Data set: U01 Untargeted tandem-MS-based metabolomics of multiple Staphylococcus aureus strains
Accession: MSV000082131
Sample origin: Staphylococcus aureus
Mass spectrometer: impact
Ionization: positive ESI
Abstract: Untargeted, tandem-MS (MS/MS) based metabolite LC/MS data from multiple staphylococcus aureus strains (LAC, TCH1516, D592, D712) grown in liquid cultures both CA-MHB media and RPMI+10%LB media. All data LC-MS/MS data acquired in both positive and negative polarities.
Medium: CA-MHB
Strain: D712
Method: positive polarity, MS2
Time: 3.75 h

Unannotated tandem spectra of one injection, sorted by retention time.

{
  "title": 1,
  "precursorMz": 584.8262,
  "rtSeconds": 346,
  "msms": [[115.084,58],[120.080,49],[133.060,52],[140.143,132],[143.079,81],[155.080,117],[183.149,269],[204.137,169],[212.103,42],[213.089,215],[215.141,47],[217.131,160],[227.107,64],[230.113,1000],[231.123,136],[245.130,140],[302.145,54],[303.207,451],[304.214,111],[331.203,412],[332.206,125],[333.204,45],[337.224,275],[338.223,87],[342.179,106],[344.179,64],[358.204,43],[365.217,114],[399.207,134],[424.256,42],[428.256,58],[455.260,81],[484.288,52],[547.322,45],[558.016,110],[575.321,107]]
}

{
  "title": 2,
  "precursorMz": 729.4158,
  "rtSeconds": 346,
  "msms": [[120.079,111],[155.117,93],[169.133,86],[183.111,147],[195.112,92],[197.127,116],[199.107,367],[200.139,1000],[201.142,114],[217.133,135],[227.103,638],[228.134,310],[229.117,217],[245.129,214],[247.129,109],[296.198,100],[308.197,123],[326.173,121],[342.181,347],[344.182,988],[345.185,179],[358.211,101],[409.244,126],[427.270,151],[454.231,89],[455.266,351],[456.270,110],[472.291,170],[486.273,94],[537.301,155],[555.331,123],[583.323,813],[584.329,308],[620.341,139],[638.351,360],[639.351,118]]
}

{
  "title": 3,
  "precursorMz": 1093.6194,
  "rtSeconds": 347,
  "msms": [[199.107,57],[227.102,208],[228.106,22],[228.133,21],[229.118,54],[247.129,50],[308.198,27],[326.172,31],[342.181,55],[344.182,1000],[345.185,170],[346.186,23],[409.244,22],[427.272,20],[454.230,48],[455.264,60],[472.240,82],[472.289,35],[473.242,23],[537.303,24],[555.330,27],[583.324,273],[584.327,90],[585.326,31],[638.351,69],[682.392,28],[764.431,20],[865.476,58],[866.480,36],[926.496,466],[927.499,259],[928.503,78],[933.537,26],[1025.563,47],[1032.608,72],[1033.616,42]]
}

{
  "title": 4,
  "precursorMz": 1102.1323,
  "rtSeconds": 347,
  "msms": [[199.108,56],[200.139,66],[227.103,177],[228.132,48],[229.120,56],[245.114,31],[247.129,37],[308.198,40],[326.176,32],[342.183,38],[344.182,1000],[345.185,175],[346.185,33],[409.241,30],[454.229,48],[455.264,51],[472.240,70],[472.288,30],[583.324,231],[584.325,86],[585.328,37],[638.348,62],[764.431,31],[865.479,60],[866.483,28],[926.496,421],[927.499,249],[928.504,66],[948.480,26],[990.543,126],[991.042,127],[991.549,54],[1025.558,34],[1026.569,28],[1032.611,73],[1033.609,35]]
}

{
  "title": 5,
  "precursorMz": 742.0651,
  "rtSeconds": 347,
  "msms": [[86.094,57],[141.100,80],[155.117,123],[169.133,45],[183.113,145],[183.151,203],[195.113,50],[199.109,60],[200.138,1000],[201.140,90],[211.144,110],[217.135,52],[227.103,88],[228.135,194],[229.146,45],[230.113,60],[245.117,56],[308.198,43],[342.183,96],[344.182,191],[368.208,48],[409.245,44],[455.260,51],[472.297,44],[475.242,45],[482.727,47],[537.304,52],[583.327,116],[633.331,53],[633.676,63],[634.004,66],[638.353,110],[666.021,343],[666.357,472],[666.693,240],[667.026,118]]
}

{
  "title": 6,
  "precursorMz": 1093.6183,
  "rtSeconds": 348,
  "msms": [[199.107,73],[227.103,215],[228.106,23],[229.118,62],[247.129,48],[308.197,29],[326.170,31],[342.181,51],[344.182,1000],[345.185,168],[346.188,21],[409.243,22],[454.230,52],[455.264,65],[472.241,70],[472.291,29],[537.302,24],[555.332,21],[583.323,260],[584.326,81],[585.330,32],[638.349,62],[682.394,29],[764.429,26],[834.472,20],[865.474,58],[866.482,25],[926.497,444],[927.501,243],[928.502,64],[929.505,19],[933.537,28],[1025.565,39],[1026.568,26],[1032.608,75],[1033.609,52]]
}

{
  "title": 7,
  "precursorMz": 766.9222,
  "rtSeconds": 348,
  "msms": [[120.080,61],[169.133,391],[197.128,149],[199.107,179],[217.134,78],[227.103,346],[229.118,156],[245.129,123],[247.128,85],[268.203,91],[292.130,120],[296.197,129],[310.141,367],[311.142,58],[342.182,198],[344.181,766],[345.185,143],[381.213,541],[382.218,116],[409.208,1000],[410.211,217],[427.270,108],[454.226,60],[455.265,254],[456.271,88],[472.292,126],[480.281,220],[486.270,85],[508.276,724],[509.280,185],[555.327,101],[583.324,740],[584.327,290],[607.345,200],[608.350,75],[682.391,81]]
}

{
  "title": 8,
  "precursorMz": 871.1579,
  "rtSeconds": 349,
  "msms": [[197.128,66],[199.107,143],[226.118,125],[227.102,329],[229.118,109],[230.114,56],[245.128,51],[247.129,70],[296.197,68],[340.163,184],[342.182,127],[344.182,1000],[345.185,175],[425.250,64],[427.270,60],[453.246,229],[454.239,72],[455.264,186],[472.239,51],[472.292,93],[486.272,58],[537.303,51],[540.277,66],[555.328,67],[583.324,520],[584.326,189],[620.338,51],[625.369,51],[635.350,116],[636.339,71],[638.350,137],[639.354,57],[653.361,323],[654.365,120],[682.393,54],[834.477,62]]
}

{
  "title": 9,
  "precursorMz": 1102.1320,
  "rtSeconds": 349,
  "msms": [[199.108,60],[200.139,51],[227.102,212],[228.134,53],[229.119,50],[230.116,31],[245.117,36],[247.131,40],[308.197,51],[326.173,30],[342.180,47],[344.182,1000],[345.184,178],[346.186,31],[409.241,30],[454.232,43],[455.218,28],[455.269,42],[472.241,70],[472.292,31],[583.324,204],[584.327,91],[638.350,59],[865.479,62],[866.479,28],[926.497,441],[927.500,222],[928.502,80],[948.479,26],[990.543,122],[991.045,96],[991.555,52],[1025.567,41],[1026.567,29],[1032.608,50],[1033.608,36]]
}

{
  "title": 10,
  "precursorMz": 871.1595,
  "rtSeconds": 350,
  "msms": [[120.080,54],[169.133,55],[173.128,54],[197.128,78],[199.108,167],[226.119,136],[227.103,370],[229.119,111],[230.115,62],[245.127,84],[247.129,78],[296.197,89],[340.161,212],[342.181,161],[344.182,1000],[345.185,165],[425.249,70],[427.270,75],[453.246,239],[454.239,81],[455.266,194],[472.292,95],[486.270,69],[537.301,66],[540.277,53],[555.329,71],[583.324,489],[584.327,178],[620.338,62],[635.351,80],[636.340,78],[638.351,151],[639.352,55],[653.362,280],[654.363,113],[834.473,59]]
}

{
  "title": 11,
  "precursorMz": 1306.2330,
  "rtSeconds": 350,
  "msms": [[199.107,49],[227.103,172],[229.119,62],[247.129,44],[340.162,89],[342.181,48],[344.182,1000],[345.184,186],[453.246,114],[454.232,70],[455.263,84],[472.241,127],[472.289,36],[540.275,47],[583.323,322],[584.327,126],[585.326,65],[625.367,36],[635.352,127],[636.344,82],[638.349,69],[653.361,443],[654.365,156],[655.365,40],[682.391,52],[926.498,940],[927.501,514],[928.503,134],[929.504,42],[933.535,39],[960.552,37],[1025.560,83],[1026.568,58],[1032.609,116],[1033.616,70],[1290.703,47]]
}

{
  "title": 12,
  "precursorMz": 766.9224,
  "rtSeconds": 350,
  "msms": [[169.133,485],[195.112,84],[197.128,107],[199.109,151],[217.132,94],[227.102,303],[229.121,248],[229.154,172],[245.115,175],[247.132,108],[268.207,115],[292.126,143],[296.194,145],[310.140,458],[342.180,229],[344.182,779],[345.188,122],[381.213,352],[382.215,125],[395.271,82],[409.208,1000],[410.213,281],[427.271,124],[454.225,119],[455.267,294],[472.294,141],[480.280,200],[481.278,83],[486.267,125],[508.277,737],[509.283,274],[555.340,140],[583.323,893],[584.331,306],[607.348,138],[682.392,88]]
}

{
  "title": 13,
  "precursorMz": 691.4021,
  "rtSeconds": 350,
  "msms": [[120.081,143],[169.132,152],[183.151,220],[195.111,106],[197.129,164],[199.108,429],[209.091,106],[211.144,170],[217.134,247],[227.101,471],[228.104,137],[229.117,306],[229.156,291],[244.129,148],[245.121,456],[296.195,93],[308.196,168],[342.180,474],[343.181,104],[344.182,870],[358.211,142],[376.220,173],[416.241,109],[427.270,184],[455.267,315],[457.275,101],[472.296,237],[486.274,191],[537.314,148],[555.332,170],[583.326,1000],[584.330,324],[620.338,106],[638.348,234],[650.392,96],[682.389,104]]
}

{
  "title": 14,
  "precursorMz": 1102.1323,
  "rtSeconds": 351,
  "msms": [[199.109,58],[200.139,72],[227.103,208],[228.134,43],[229.118,51],[245.115,32],[247.128,52],[308.200,35],[326.173,41],[342.184,59],[344.182,1000],[345.186,162],[346.188,25],[454.230,46],[455.214,24],[455.263,64],[472.242,92],[472.291,30],[537.302,28],[583.321,239],[584.323,82],[585.326,31],[638.352,62],[865.476,48],[866.484,34],[926.496,423],[927.501,261],[928.503,60],[933.530,32],[948.493,26],[990.543,102],[991.043,125],[991.547,88],[1025.564,32],[1032.615,71],[1033.618,36]]
}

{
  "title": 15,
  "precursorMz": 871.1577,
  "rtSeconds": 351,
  "msms": [[169.134,54],[197.127,104],[199.108,168],[226.119,157],[227.103,346],[229.117,133],[230.117,59],[245.126,72],[247.128,52],[296.196,85],[326.170,52],[340.163,205],[342.182,163],[344.182,1000],[345.185,226],[409.243,58],[425.250,62],[427.272,69],[453.246,217],[454.240,97],[455.264,193],[456.268,51],[472.291,88],[537.304,65],[540.278,59],[555.329,82],[583.325,452],[584.327,154],[620.347,51],[635.355,73],[636.346,71],[638.351,135],[639.351,65],[653.360,281],[654.366,98],[834.477,64]]
}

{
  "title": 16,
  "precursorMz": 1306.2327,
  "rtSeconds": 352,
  "msms": [[226.118,50],[227.104,195],[228.102,42],[229.121,56],[247.128,50],[340.162,68],[342.186,54],[344.182,943],[345.185,203],[453.244,128],[454.231,104],[455.263,111],[472.239,117],[472.291,48],[537.308,47],[540.271,51],[555.320,47],[583.323,365],[584.326,135],[585.322,60],[635.355,102],[636.347,91],[638.357,88],[653.363,420],[654.365,147],[682.396,58],[926.498,1000],[927.500,485],[928.500,115],[933.533,69],[960.564,42],[1025.565,97],[1026.572,58],[1032.610,124],[1033.614,113],[1034.610,45]]
}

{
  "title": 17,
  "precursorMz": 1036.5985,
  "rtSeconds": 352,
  "msms": [[199.107,61],[227.103,198],[228.107,25],[229.118,55],[229.154,32],[245.117,19],[247.130,52],[308.196,20],[314.187,21],[326.170,29],[338.137,23],[342.180,46],[344.183,1000],[345.186,145],[346.188,29],[360.193,28],[427.268,26],[454.227,30],[455.265,81],[472.245,58],[472.293,36],[555.328,44],[583.323,214],[584.324,78],[585.330,31],[638.349,33],[650.384,23],[751.433,44],[909.476,25],[926.498,303],[927.504,133],[928.495,39],[947.565,23],[1025.563,20],[1026.580,19],[1032.613,37]]
}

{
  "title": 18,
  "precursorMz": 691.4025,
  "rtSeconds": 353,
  "msms": [[86.094,238],[116.072,154],[120.082,305],[136.075,184],[169.134,366],[183.113,196],[183.148,297],[195.112,272],[199.104,577],[211.147,528],[217.131,267],[227.100,816],[229.117,323],[229.154,638],[230.114,206],[245.131,500],[247.127,171],[249.157,148],[263.140,211],[294.179,151],[308.196,217],[342.183,463],[344.181,1000],[345.189,181],[427.274,251],[454.223,164],[455.264,647],[456.268,150],[472.289,429],[474.275,185],[486.279,237],[537.303,180],[555.335,237],[583.322,700],[584.328,448],[638.363,225]]
}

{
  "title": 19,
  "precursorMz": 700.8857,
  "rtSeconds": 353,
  "msms": [[120.080,70],[127.085,131],[136.073,92],[155.079,264],[183.147,325],[211.143,226],[215.141,61],[217.135,207],[226.120,72],[227.101,94],[229.117,73],[229.154,1000],[230.113,83],[230.159,171],[233.125,90],[244.130,68],[245.124,245],[251.150,64],[263.136,97],[284.129,71],[286.175,321],[302.148,96],[310.212,137],[337.223,62],[358.211,64],[383.230,668],[384.231,152],[399.205,106],[437.223,61],[455.268,102],[512.278,72],[530.296,89],[583.337,121],[584.331,67],[611.350,100],[627.350,139]]
}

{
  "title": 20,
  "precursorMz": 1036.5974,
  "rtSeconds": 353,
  "msms": [[199.108,65],[215.142,29],[227.102,223],[228.104,44],[229.118,37],[229.155,54],[244.127,32],[245.114,52],[247.128,48],[308.199,36],[314.190,34],[342.182,72],[344.182,1000],[345.184,178],[346.187,41],[360.196,24],[409.241,27],[427.272,43],[454.230,65],[455.261,63],[456.266,34],[472.237,91],[472.291,63],[583.325,258],[584.328,88],[585.328,32],[638.360,57],[650.381,36],[682.397,39],[751.433,42],[926.496,227],[927.502,125],[928.497,47],[933.536,23],[1032.613,49],[1033.618,36]]
}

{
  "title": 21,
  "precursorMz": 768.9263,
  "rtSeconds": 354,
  "msms": [[120.081,150],[148.062,73],[155.081,102],[169.131,57],[183.147,154],[195.112,97],[197.128,70],[199.110,93],[200.142,56],[211.144,165],[217.135,131],[227.103,295],[228.135,127],[229.116,91],[229.155,294],[245.114,1000],[246.117,198],[296.193,65],[308.198,83],[310.214,66],[326.176,89],[341.215,67],[342.179,86],[344.180,309],[345.188,61],[427.269,133],[455.262,251],[472.292,101],[484.296,57],[583.326,461],[584.326,203],[611.346,65],[638.351,98],[682.384,62],[710.419,145],[711.426,146]]
}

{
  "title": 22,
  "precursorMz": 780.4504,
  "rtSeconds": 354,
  "msms": [[126.054,147],[183.148,259],[197.126,150],[199.110,260],[200.138,408],[201.119,135],[211.144,604],[213.127,146],[217.131,656],[227.102,420],[228.137,167],[229.155,988],[230.110,237],[230.157,166],[243.135,138],[245.111,1000],[246.119,238],[262.116,193],[263.143,185],[296.203,146],[310.212,190],[326.178,156],[337.221,199],[342.180,219],[344.183,483],[365.224,140],[400.197,130],[427.273,197],[455.263,221],[502.280,247],[540.316,136],[555.324,140],[583.322,738],[584.335,183],[649.390,154],[710.425,208]]
}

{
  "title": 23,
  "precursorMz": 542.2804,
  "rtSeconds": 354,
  "msms": [[115.083,119],[116.070,189],[120.079,339],[127.084,158],[136.073,774],[155.081,617],[167.078,148],[183.148,688],[184.154,197],[187.107,403],[188.108,146],[211.141,134],[213.087,1000],[217.133,596],[229.157,308],[230.113,103],[233.134,249],[245.129,446],[252.132,362],[255.113,105],[261.132,259],[266.152,170],[284.161,341],[312.152,296],[337.224,539],[338.236,117],[358.183,132],[365.219,107],[367.161,239],[399.204,165],[429.212,175],[447.223,170],[455.265,135],[466.227,185],[475.214,254],[476.216,156]]
}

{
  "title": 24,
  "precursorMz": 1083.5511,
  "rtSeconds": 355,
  "msms": [[183.150,24],[211.144,21],[227.102,51],[229.155,45],[245.112,67],[337.222,75],[342.184,22],[344.182,114],[365.218,76],[399.201,24],[472.294,23],[475.224,61],[512.287,21],[577.300,23],[583.318,66],[584.333,42],[589.297,22],[609.338,76],[610.335,35],[638.356,34],[658.362,24],[676.364,47],[719.339,119],[720.340,34],[772.420,23],[811.443,25],[839.425,59],[840.434,44],[873.422,29],[926.495,42],[1032.611,23],[1055.565,74],[1056.565,44],[1065.528,27],[1081.627,42],[1083.549,1000]]
}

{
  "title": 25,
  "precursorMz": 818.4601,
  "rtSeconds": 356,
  "msms": [[86.094,71],[120.080,99],[155.079,130],[183.149,138],[197.131,78],[199.107,229],[209.092,69],[211.145,218],[217.132,133],[227.102,574],[228.102,67],[229.117,182],[229.155,345],[230.113,83],[230.158,87],[242.151,64],[245.112,241],[247.131,104],[254.146,68],[310.211,173],[326.169,99],[342.182,164],[344.181,1000],[345.181,203],[360.196,77],[373.220,113],[455.238,72],[455.270,142],[456.258,75],[472.286,100],[555.332,82],[583.323,382],[584.321,154],[611.354,100],[710.424,220],[711.423,156]]
}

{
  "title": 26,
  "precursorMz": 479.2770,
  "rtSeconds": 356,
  "msms": [[110.073,71],[120.078,183],[127.087,163],[136.082,64],[140.142,818],[141.145,68],[155.082,192],[177.014,58],[183.152,99],[190.120,53],[204.141,326],[217.136,302],[218.131,79],[225.133,56],[229.153,736],[230.158,121],[234.041,60],[240.165,71],[245.128,276],[246.128,121],[247.147,66],[251.147,54],[263.133,99],[270.137,56],[287.083,59],[302.146,101],[303.208,1000],[304.210,235],[322.114,60],[331.201,689],[332.208,235],[333.199,62],[342.181,59],[399.204,202],[400.214,80],[471.272,60]]
}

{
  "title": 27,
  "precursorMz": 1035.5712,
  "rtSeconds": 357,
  "msms": [[195.114,62],[197.129,85],[211.142,65],[215.136,77],[227.099,140],[229.153,249],[230.115,104],[245.113,1000],[246.124,122],[284.123,64],[296.199,77],[314.187,64],[331.158,86],[342.179,125],[344.181,231],[355.169,76],[360.198,104],[383.231,65],[391.240,72],[409.242,114],[427.279,70],[454.229,83],[455.268,156],[472.300,66],[519.300,68],[537.305,90],[555.335,75],[583.325,466],[584.321,106],[595.325,69],[638.354,220],[639.338,65],[827.426,354],[828.449,105],[1032.593,128],[1033.618,99]]
}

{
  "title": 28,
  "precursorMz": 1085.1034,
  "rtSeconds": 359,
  "msms": [[197.129,82],[227.104,117],[229.157,87],[230.120,56],[245.112,126],[247.130,59],[308.202,70],[312.153,145],[337.222,164],[344.183,507],[345.183,163],[365.221,259],[366.217,57],[455.263,72],[519.290,81],[577.295,79],[581.341,56],[583.330,213],[584.327,123],[609.342,143],[610.355,87],[638.347,134],[639.353,91],[685.355,65],[719.339,117],[720.335,60],[821.419,69],[839.438,66],[848.448,58],[926.503,241],[927.502,145],[928.508,58],[1032.608,162],[1055.567,136],[1056.560,88],[1083.553,1000]]
}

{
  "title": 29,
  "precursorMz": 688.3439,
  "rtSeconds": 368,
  "msms": [[116.052,35],[116.068,99],[166.087,20],[183.073,17],[183.150,575],[184.151,72],[211.143,545],[212.146,61],[213.077,16],[213.146,20],[229.155,126],[250.062,137],[251.061,17],[267.088,20],[268.023,19],[268.072,270],[269.072,58],[270.078,27],[274.279,40],[326.209,208],[327.209,28],[335.151,1000],[336.154,259],[337.153,47],[353.234,29],[363.144,713],[364.146,132],[365.157,42],[397.247,24],[437.192,42],[438.204,25],[460.201,132],[461.197,41],[573.285,44],[574.291,18],[656.253,16]]
}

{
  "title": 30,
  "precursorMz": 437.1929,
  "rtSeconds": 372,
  "msms": [[113.016,17],[119.087,28],[120.079,33],[136.081,14],[166.093,18],[169.088,16],[181.086,21],[193.162,17],[201.162,17],[238.113,18],[301.211,14],[303.080,17],[303.122,152],[304.129,29],[312.030,15],[321.215,15],[346.204,18],[377.195,14],[437.191,1000]]
}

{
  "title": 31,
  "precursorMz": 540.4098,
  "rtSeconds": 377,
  "msms": [[98.984,99],[118.088,72],[192.074,54],[196.103,77],[216.049,56],[242.286,65],[281.295,264],[282.280,1000],[283.281,340],[299.305,275],[301.323,90],[391.019,57],[524.682,57]]
}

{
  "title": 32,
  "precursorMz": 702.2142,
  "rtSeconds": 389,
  "msms": [[133.085,87],[147.064,45],[207.033,70],[223.064,374],[224.064,126],[225.042,90],[225.057,104],[266.999,125],[281.053,275],[282.054,40],[283.055,43],[285.012,242],[286.010,37],[297.082,53],[299.061,244],[300.066,224],[341.021,226],[342.026,43],[343.004,45],[355.069,1000],[356.073,367],[357.065,160],[358.059,41],[359.029,448],[360.033,109],[361.025,36],[371.101,251],[372.106,91],[373.095,45],[415.033,39],[429.088,226],[430.093,135],[431.090,117],[445.130,45],[503.294,66],[504.318,40]]
}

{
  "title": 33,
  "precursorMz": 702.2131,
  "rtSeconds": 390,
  "msms": [[147.064,35],[149.046,66],[167.054,38],[207.032,64],[223.063,341],[224.063,102],[225.044,181],[226.041,66],[266.999,190],[281.052,175],[282.054,76],[285.010,229],[286.011,53],[287.007,41],[297.083,90],[298.084,34],[299.064,390],[300.062,112],[301.063,42],[341.020,233],[342.019,82],[343.014,36],[355.071,1000],[356.071,295],[357.070,118],[358.066,37],[359.030,313],[360.029,135],[361.031,59],[371.098,194],[372.091,47],[415.033,47],[429.088,239],[430.089,90],[445.114,56],[447.119,36]]
}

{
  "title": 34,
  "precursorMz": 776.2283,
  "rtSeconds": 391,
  "msms": [[149.044,106],[167.053,62],[207.026,34],[223.063,324],[224.062,35],[225.041,121],[239.097,82],[267.002,73],[281.050,260],[285.008,136],[286.009,40],[297.082,86],[299.062,302],[300.060,168],[301.059,50],[341.021,173],[342.020,31],[343.025,42],[344.970,33],[355.071,1000],[356.071,366],[357.070,156],[359.027,274],[360.029,62],[371.103,318],[372.103,160],[373.097,62],[415.034,32],[416.034,44],[429.088,200],[430.090,64],[431.089,31],[432.094,34],[445.118,162],[446.119,32],[503.105,57]]
}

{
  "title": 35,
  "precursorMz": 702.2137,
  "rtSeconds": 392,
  "msms": [[147.066,65],[149.044,95],[167.053,60],[207.031,56],[208.032,34],[223.065,413],[224.063,115],[225.045,159],[266.996,165],[268.001,55],[281.050,197],[282.051,49],[285.011,263],[286.007,128],[287.007,38],[297.081,76],[298.086,35],[299.062,485],[300.065,112],[301.063,44],[341.017,270],[342.017,63],[343.016,49],[355.070,1000],[356.070,299],[357.067,218],[359.027,385],[360.029,111],[361.023,73],[371.100,246],[372.103,63],[373.095,58],[429.090,211],[430.093,96],[431.084,70],[445.120,59]]
}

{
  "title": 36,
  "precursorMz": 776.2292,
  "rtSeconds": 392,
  "msms": [[147.067,45],[149.043,49],[167.057,76],[207.032,60],[221.084,44],[223.063,268],[224.064,69],[225.042,72],[267.000,84],[267.997,49],[281.052,178],[282.059,50],[283.054,31],[285.008,177],[297.086,88],[299.061,406],[300.065,61],[301.062,51],[341.019,150],[342.024,49],[343.004,27],[344.971,32],[355.069,1000],[356.069,307],[357.067,146],[359.029,281],[360.029,113],[371.102,211],[372.101,151],[373.091,53],[429.092,254],[430.090,100],[431.086,30],[445.122,92],[447.116,31],[503.099,38]]
}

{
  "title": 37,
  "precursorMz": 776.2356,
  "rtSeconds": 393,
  "msms": [[149.043,70],[167.056,64],[207.033,73],[221.087,43],[223.064,301],[224.068,54],[225.042,214],[239.094,43],[266.998,116],[267.999,41],[281.052,249],[282.053,78],[283.044,47],[285.011,155],[297.083,94],[299.062,386],[300.062,99],[341.019,233],[342.018,103],[355.069,1000],[356.071,385],[357.071,185],[359.028,323],[360.031,114],[361.030,55],[371.101,282],[372.103,103],[373.084,92],[415.043,44],[429.090,192],[430.086,68],[431.086,57],[445.121,91],[446.117,43],[503.110,47],[504.114,65]]
}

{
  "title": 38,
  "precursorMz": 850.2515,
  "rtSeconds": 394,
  "msms": [[89.061,41],[167.054,76],[221.089,40],[223.063,142],[224.069,81],[227.025,33],[239.098,60],[267.001,124],[268.005,53],[281.049,186],[283.054,97],[285.007,52],[297.088,107],[299.062,400],[300.062,40],[341.021,148],[342.016,40],[343.019,73],[355.072,1000],[356.070,180],[357.067,257],[358.072,38],[359.021,182],[360.033,50],[361.018,46],[371.099,426],[371.158,45],[372.100,96],[373.109,90],[415.039,60],[429.086,158],[430.103,39],[431.087,192],[445.118,94],[446.119,37],[462.394,37]]
}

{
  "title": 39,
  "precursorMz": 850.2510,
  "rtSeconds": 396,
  "msms": [[207.027,54],[223.061,221],[224.062,68],[225.046,46],[228.166,53],[250.035,59],[267.003,83],[281.053,220],[281.147,50],[285.008,236],[297.085,58],[299.063,486],[304.018,46],[340.054,44],[341.013,53],[342.017,55],[342.920,45],[343.128,49],[355.071,1000],[356.074,292],[357.067,175],[359.026,287],[359.697,43],[360.027,59],[361.028,62],[362.034,50],[371.100,516],[372.101,136],[373.091,61],[374.085,43],[415.036,78],[429.087,302],[430.084,91],[431.096,105],[445.123,125],[504.107,49]]
}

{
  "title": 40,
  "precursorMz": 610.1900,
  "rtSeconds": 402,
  "msms": [[147.063,132],[153.124,52],[221.087,145],[222.088,60],[239.091,348],[281.054,132],[281.294,107],[282.283,105],[283.255,50],[283.288,52],[285.007,166],[287.004,110],[299.062,125],[299.304,64],[300.061,177],[309.686,68],[310.312,134],[311.310,67],[325.321,52],[327.340,51],[355.073,1000],[356.068,151],[357.067,169],[400.987,49],[415.043,88],[420.000,82],[489.057,53],[527.410,51],[565.589,50],[566.581,50],[584.582,48]]
}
